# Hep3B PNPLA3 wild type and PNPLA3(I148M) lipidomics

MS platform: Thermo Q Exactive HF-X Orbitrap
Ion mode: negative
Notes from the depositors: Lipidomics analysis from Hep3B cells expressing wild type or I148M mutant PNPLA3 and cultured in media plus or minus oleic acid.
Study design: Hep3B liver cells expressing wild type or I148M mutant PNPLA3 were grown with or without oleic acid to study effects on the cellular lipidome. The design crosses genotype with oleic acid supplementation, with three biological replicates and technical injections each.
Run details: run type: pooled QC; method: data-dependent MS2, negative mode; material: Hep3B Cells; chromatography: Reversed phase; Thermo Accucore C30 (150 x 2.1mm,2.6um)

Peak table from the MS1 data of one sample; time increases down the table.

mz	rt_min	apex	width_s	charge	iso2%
638.597	21.87	2.0e4	8	-	-
748.619	21.87	2.0e4	14	-	-
549.525	21.87	2.0e4	8	-	-
859.886	21.87	1.8e4	6	-	-
255.233	21.87	1.8e4	12	-	-
731.729	21.87	1.5e4	3	-	-
211.046	21.87	1.4e4	11	-	-
537.525	21.87	1.2e5	8	-	-
485.000	21.87	8.5e4	9	-	-
726.645	21.87	8.2e4	14	-	-
701.584	21.87	7.9e4	14	1	-
709.646	21.87	7.7e4	14	1	-
454.435	21.87	5.2e4	9	-	-
497.439	21.87	4.1e4	9	1	-
587.471	21.87	4.0e4	8	1	-
566.560	21.87	3.7e4	8	-	-
339.200	21.87	3.2e4	14	-	-
767.750	21.87	3.1e4	8	-	-
615.502	21.87	3.1e4	6	-	-
664.669	21.87	3.1e4	7	-	-
643.534	21.87	2.9e4	5	-	-
761.605	21.87	2.5e4	8	1	-
469.426	21.87	2.5e4	8	-	-
683.656	21.87	2.4e4	8	-	-
567.537	21.87	2.3e4	8	-	-
547.404	21.87	2.3e4	5	-	-
499.418	21.87	1.9e4	9	-	-
1008.902	21.87	1.9e4	8	-	-
736.727	21.87	1.7e4	6	-	-
512.476	21.87	1.7e4	8	-	-
483.424	21.87	1.6e4	9	-	-
499.156	21.87	1.4e4	5	-	-
425.400	21.88	1.0e5	14	-	-
411.384	21.88	6.2e4	9	-	-
733.744	21.88	6.0e4	8	-	-
581.531	21.88	5.7e4	12	1	-
789.807	21.88	4.1e4	8	-	-
325.184	21.88	4.0e4	17	-	-
531.408	21.88	4.0e4	9	-	-
775.791	21.88	3.2e4	8	-	-
